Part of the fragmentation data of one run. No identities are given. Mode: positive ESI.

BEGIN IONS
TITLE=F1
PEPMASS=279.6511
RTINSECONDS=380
81.0773 13
86.1016 28
91.0597 13
93.0758 18
95.0922 14
104.1129 32
107.0918 17
112.9956 21
121.1083 14
125.0043 94
128.9886 15
131.0058 27
135.1227 16
136.9368 21
139.0377 19
147.1214 13
154.9454 34
162.9517 18
172.9562 12
180.9606 25
181.0315 24
184.0770 100
190.9661 16
198.9719 24
216.9837 15
225.1367 17
234.1426 13
240.1028 37
END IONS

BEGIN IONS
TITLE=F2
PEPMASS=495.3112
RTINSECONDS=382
95.0900 2
104.1126 4
107.0901 2
133.1085 2
149.1383 2
165.0943 6
184.0774 13
191.1104 3
259.1433 2
293.2498 2
327.1966 7
333.2435 4
335.1868 3
349.2103 2
353.2004 3
355.1874 3
367.2195 7
368.2251 2
385.2314 3
411.2540 12
412.2630 3
449.1855 2
449.2621 2
461.2964 8
478.3022 2
492.3081 2
493.2957 3
495.3109 100
END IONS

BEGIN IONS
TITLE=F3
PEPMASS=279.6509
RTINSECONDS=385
81.0753 4
86.1019 17
95.0905 7
104.1125 53
112.9961 25
118.9250 11
125.0043 28
131.0064 19
136.9358 24
139.0355 10
149.0189 9
154.9464 17
162.9501 13
163.0194 7
166.0676 7
172.9561 16
180.9619 29
184.0774 100
185.0804 4
190.9671 11
192.9606 8
198.9716 28
210.9716 13
216.9827 20
228.9811 14
240.0320 5
240.1025 9
258.0443 4
END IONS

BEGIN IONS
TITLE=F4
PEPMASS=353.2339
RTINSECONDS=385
81.0754 10
95.0917 14
105.0757 11
107.0907 20
109.1061 14
119.0901 10
121.1050 11
131.0934 10
133.1061 24
135.1220 15
145.1038 11
147.1199 23
149.1002 12
149.1345 7
159.1201 15
161.1351 17
165.0928 24
175.1575 9
179.0385 100
187.1565 6
197.0488 8
203.1454 6
205.1277 12
215.1849 9
247.1712 9
261.1950 7
351.2468 8
353.2309 80
END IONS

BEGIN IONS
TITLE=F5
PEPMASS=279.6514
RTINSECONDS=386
86.1028 13
95.0912 8
104.1123 52
105.1153 5
112.9965 26
118.9251 7
125.0049 33
131.0070 21
136.9355 27
139.0364 9
148.0413 5
149.0170 13
154.9462 28
162.9509 16
163.0195 6
166.0676 6
172.9577 19
180.9619 31
184.0773 100
185.0807 5
190.9667 11
192.9611 8
198.9708 19
210.9711 12
216.9830 26
228.9835 13
240.1034 7
258.0441 8
END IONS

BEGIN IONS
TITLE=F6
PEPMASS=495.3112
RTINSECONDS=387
81.0755 1
104.1097 1
121.1075 1
135.1225 1
149.1350 1
165.0971 2
184.0780 2
188.1480 1
191.1081 1
222.1324 2
327.1955 6
328.2041 1
329.2021 1
335.1925 2
341.1735 1
342.1795 1
349.2073 1
355.1916 3
367.2207 3
368.2202 1
385.2326 1
411.2533 13
412.2557 4
413.2627 1
477.3004 2
479.3057 1
493.3138 1
495.3118 100
END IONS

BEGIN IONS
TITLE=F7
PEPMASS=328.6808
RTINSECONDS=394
67.0619 13
79.0603 22
81.0754 67
91.0602 17
93.0760 41
95.0912 100
97.0705 15
105.0757 26
107.0916 31
109.1061 89
119.0908 21
121.1063 51
123.1225 24
131.0908 20
133.1079 19
135.1221 34
139.1174 19
145.1059 22
147.1224 34
149.1356 16
155.1122 21
159.1207 17
161.1363 26
163.1536 14
173.1328 18
243.2152 14
261.2255 31
279.2362 20
END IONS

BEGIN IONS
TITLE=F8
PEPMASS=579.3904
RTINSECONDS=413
109.1057 8
135.1210 11
141.0223 55
147.1216 10
149.1368 7
159.0326 13
161.1370 9
175.1516 6
179.1829 7
187.1522 12
201.1686 6
203.1839 7
205.1628 6
205.2000 8
215.1832 9
241.1989 22
255.2136 18
257.2278 7
259.2089 14
273.2238 7
283.2455 8
367.3380 100
368.3409 31
369.3484 11
385.3485 57
386.3522 19
577.3588 19
577.8593 11
END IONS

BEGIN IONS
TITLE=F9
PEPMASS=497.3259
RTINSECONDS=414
86.1013 1
104.1120 3
125.0048 1
184.0769 12
185.0797 1
495.3102 10
497.3256 100
END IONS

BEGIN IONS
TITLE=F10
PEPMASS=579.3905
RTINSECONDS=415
109.1061 10
123.1217 8
135.1221 9
137.1371 7
141.0223 55
147.1222 12
149.1370 8
159.0339 16
161.1373 11
179.1833 9
187.1517 13
189.1679 8
201.1679 11
203.1844 8
205.1989 8
241.2000 23
255.2138 19
257.2301 7
259.2097 14
273.2256 7
283.2452 8
367.3389 100
368.3433 31
369.3515 14
385.3495 56
386.3529 17
577.3576 27
577.8609 11
END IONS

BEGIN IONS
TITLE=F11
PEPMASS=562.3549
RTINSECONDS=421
103.0808 2
117.0941 2
131.0751 7
135.1201 2
159.0329 2
159.1206 1
181.0881 2
201.1013 2
215.1837 1
230.1192 2
257.2292 2
288.1607 2
327.1815 1
335.1855 1
367.3365 2
368.3403 2
369.3531 2
385.3451 2
429.2988 1
473.2915 1
491.3079 1
526.3423 20
526.8391 14
527.3477 8
527.8476 2
545.3746 2
559.3614 2
562.3539 100
END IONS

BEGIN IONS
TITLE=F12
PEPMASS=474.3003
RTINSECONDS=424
81.0761 6
93.0754 3
109.1062 8
119.0884 3
121.1065 8
123.1207 3
131.0761 7
135.1230 6
147.1238 6
153.1334 4
159.1214 4
165.0957 30
175.1179 5
177.0940 3
181.0839 4
187.1519 3
194.1136 5
201.1022 4
203.1134 4
205.1254 6
230.1191 7
259.1412 4
263.1234 3
438.2907 35
438.7909 27
439.2968 4
471.2552 3
474.3008 100
END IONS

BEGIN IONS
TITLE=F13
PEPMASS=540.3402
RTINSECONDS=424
103.0449 1
103.0811 1
117.0950 3
131.0750 3
175.1364 3
194.1015 1
242.2883 1
307.2331 1
361.1844 1
418.0773 1
419.2224 1
477.2746 1
504.3273 9
504.8315 5
505.3301 2
511.3346 2
511.8350 1
537.3333 2
540.3393 100
END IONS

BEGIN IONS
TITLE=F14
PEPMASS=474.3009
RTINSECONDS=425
93.0768 3
95.0903 3
107.0902 3
119.0912 2
121.1057 2
131.0732 7
133.1062 2
135.1210 4
145.1040 4
160.0653 4
161.1371 3
165.0941 19
166.1000 3
174.0940 3
181.0866 3
194.1123 5
201.0979 5
203.1108 5
205.1268 6
230.1198 5
231.1405 3
259.1382 4
261.1592 2
438.2916 47
438.7924 29
439.2925 9
472.3381 2
474.3001 100
END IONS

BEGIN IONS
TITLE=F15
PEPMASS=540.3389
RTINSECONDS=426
59.0574 1
103.0418 1
117.0956 1
131.0738 3
173.1391 1
184.0753 1
233.0838 1
303.1449 1
313.2034 1
361.1845 1
418.0763 1
419.2288 1
466.3451 1
477.2669 1
485.2682 1
497.3658 1
504.2833 1
504.3311 6
504.8284 3
505.3377 2
511.3386 3
535.3120 1
537.3585 1
540.3398 100
END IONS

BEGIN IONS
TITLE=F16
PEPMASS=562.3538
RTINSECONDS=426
87.0517 1
95.0920 1
117.0969 3
131.0753 3
159.0346 1
175.1334 2
189.1183 1
201.1011 2
289.1262 1
347.1689 1
371.2150 1
385.3468 2
405.2148 2
431.3192 1
463.2586 2
495.2781 1
521.3095 1
526.3433 8
526.8478 6
527.3513 2
533.3523 4
533.8388 1
559.3401 3
559.3657 3
560.3644 2
562.3524 100
END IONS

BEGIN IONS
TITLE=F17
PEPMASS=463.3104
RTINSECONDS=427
103.0816 6
105.0767 7
131.0736 26
135.1207 9
151.0796 100
152.0838 10
157.1057 7
165.0942 17
187.1543 6
292.3006 16
310.3095 5
327.1889 9
353.2003 5
371.2129 5
403.2305 8
434.2611 5
461.2791 8
END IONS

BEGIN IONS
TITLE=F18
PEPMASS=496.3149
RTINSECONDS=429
87.0503 2
98.9899 5
104.1111 2
109.1062 2
116.0793 2
117.0945 2
124.0451 2
135.1214 2
155.0159 12
175.1534 2
184.0782 6
223.1237 1
230.1207 1
331.1733 2
423.2508 1
460.3092 2
467.3149 2
493.3042 3
494.3029 2
494.3584 3
496.3142 100
END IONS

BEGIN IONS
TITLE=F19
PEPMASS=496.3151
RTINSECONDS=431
86.1022 1
95.0894 1
98.9874 3
104.1125 1
107.0908 1
116.0756 2
117.0935 1
155.0150 8
184.0788 4
331.2115 1
389.2203 2
447.2589 1
459.3179 1
460.3060 2
467.3139 4
467.8120 2
481.3652 1
493.2979 3
494.3152 2
494.3571 2
496.3146 100
END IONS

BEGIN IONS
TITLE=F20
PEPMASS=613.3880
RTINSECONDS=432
81.0390 1
103.0801 3
117.0962 2
121.1056 1
131.0753 15
132.0758 2
149.1373 1
175.1389 2
177.0955 1
189.1066 1
230.1219 3
259.1394 2
439.3635 1
441.3329 4
551.3389 1
577.3760 22
577.7902 1
577.8790 15
578.3885 7
578.8695 2
610.3698 1
613.3873 100
END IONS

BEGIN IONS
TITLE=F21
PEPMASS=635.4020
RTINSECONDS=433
103.0805 3
131.0751 15
132.0766 2
133.0914 1
135.1207 2
181.0841 2
189.1166 3
191.1116 2
201.0985 2
230.1274 4
259.1406 2
306.2769 1
317.1803 2
327.1779 2
339.2239 2
353.2031 2
357.2321 3
599.3897 21
599.8898 13
600.3906 7
600.8932 3
632.4597 2
633.3713 2
633.4390 4
635.4017 100
END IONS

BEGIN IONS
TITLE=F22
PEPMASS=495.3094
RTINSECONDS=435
98.9917 2
121.1061 1
155.0144 4
165.0906 1
184.0772 4
331.1756 1
339.2322 1
389.2256 1
447.2636 1
467.3195 4
477.3054 2
493.2970 5
495.3105 100
END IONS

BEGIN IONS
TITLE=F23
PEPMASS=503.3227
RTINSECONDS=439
103.0789 1
131.0739 8
149.1396 1
165.0924 1
184.0800 1
194.1097 2
201.0979 2
230.1197 3
403.2262 1
447.2866 1
461.2682 1
467.3112 35
467.8121 20
468.3170 5
468.8127 1
500.3370 2
500.3839 1
501.3192 3
501.3505 3
503.3212 100
END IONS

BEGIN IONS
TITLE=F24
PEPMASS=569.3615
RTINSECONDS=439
87.0490 1
93.0728 1
99.0826 1
103.0463 2
115.0803 1
117.0947 2
131.0752 2
147.0705 1
165.0927 1
175.1361 2
186.1283 1
242.2907 1
313.2061 1
361.1872 1
371.2474 1
391.3553 1
419.2296 1
420.2312 1
477.2696 1
478.2709 1
533.3489 4
533.8513 2
535.3119 1
540.3632 2
540.8630 2
541.3588 1
567.3412 1
569.3608 100
END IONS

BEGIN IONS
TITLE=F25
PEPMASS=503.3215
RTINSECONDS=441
131.0743 8
145.1031 2
201.1016 3
230.1241 3
447.2885 1
461.2729 3
462.2711 2
467.3114 45
467.8126 25
468.3137 8
469.3101 1
500.3420 1
500.3804 2
501.3235 3
503.3219 100
END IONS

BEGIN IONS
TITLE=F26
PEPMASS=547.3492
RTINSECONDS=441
87.0509 1
99.0863 1
103.0436 1
104.1114 3
117.0968 2
131.0739 1
146.9869 1
175.1368 3
184.0775 6
216.1046 1
233.1771 1
236.0762 2
317.1559 1
341.3070 2
433.2455 2
487.2819 5
488.2845 2
491.2833 1
503.3207 1
505.3208 1
511.3423 3
511.8438 2
518.3479 4
518.8425 1
519.3454 1
523.3352 2
545.3566 2
547.3473 100
END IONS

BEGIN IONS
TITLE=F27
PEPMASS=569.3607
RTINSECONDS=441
87.0489 1
103.0439 1
117.0959 2
131.0760 2
142.9429 1
175.1359 2
176.1409 1
230.1208 1
233.1772 1
242.2876 1
255.1700 1
303.1477 1
313.2012 1
361.1848 1
389.2473 2
419.2253 3
477.2686 2
533.3530 3
533.8563 2
534.3547 1
535.3071 2
540.3589 2
540.8463 1
569.3610 100
END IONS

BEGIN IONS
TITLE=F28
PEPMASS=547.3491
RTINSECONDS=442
86.1026 2
103.0462 1
104.1121 3
117.0962 2
131.0751 1
184.0767 9
216.1093 1
233.1844 1
236.0714 1
317.1562 1
341.3101 2
371.2439 1
375.2025 3
389.2575 1
433.2451 2
487.2787 7
488.2843 2
491.2833 2
505.3249 1
511.3418 3
511.8411 2
512.3272 1
518.3473 2
518.8479 1
519.3441 1
532.3751 1
545.3011 1
547.3478 100
END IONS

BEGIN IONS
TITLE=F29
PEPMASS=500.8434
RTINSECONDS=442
131.0761 23
160.0636 5
201.0997 10
230.1202 13
259.1407 5
389.2534 6
467.3092 100
467.8124 56
468.3166 12
497.3259 4
497.3640 5
498.3215 5
498.3577 12
END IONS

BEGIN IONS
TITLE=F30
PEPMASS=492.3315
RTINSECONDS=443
81.0363 19
95.0916 19
103.0821 27
117.0965 19
131.0748 100
165.0978 21
175.1376 21
184.0734 18
489.3701 19
END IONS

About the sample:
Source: Mus musculus
MS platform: impact
Extract: 50% methanol
Infection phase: post
Time: day 10 post-infection
Method: LC-MS C18 positive ESI, maXis Impact
Material: feces
Health: healthy
Latitude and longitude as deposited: 32.84 N, 117.26 W
Treatment: uninfected control
Keywords: Chagas, fecal, Trypanosoma cruzi
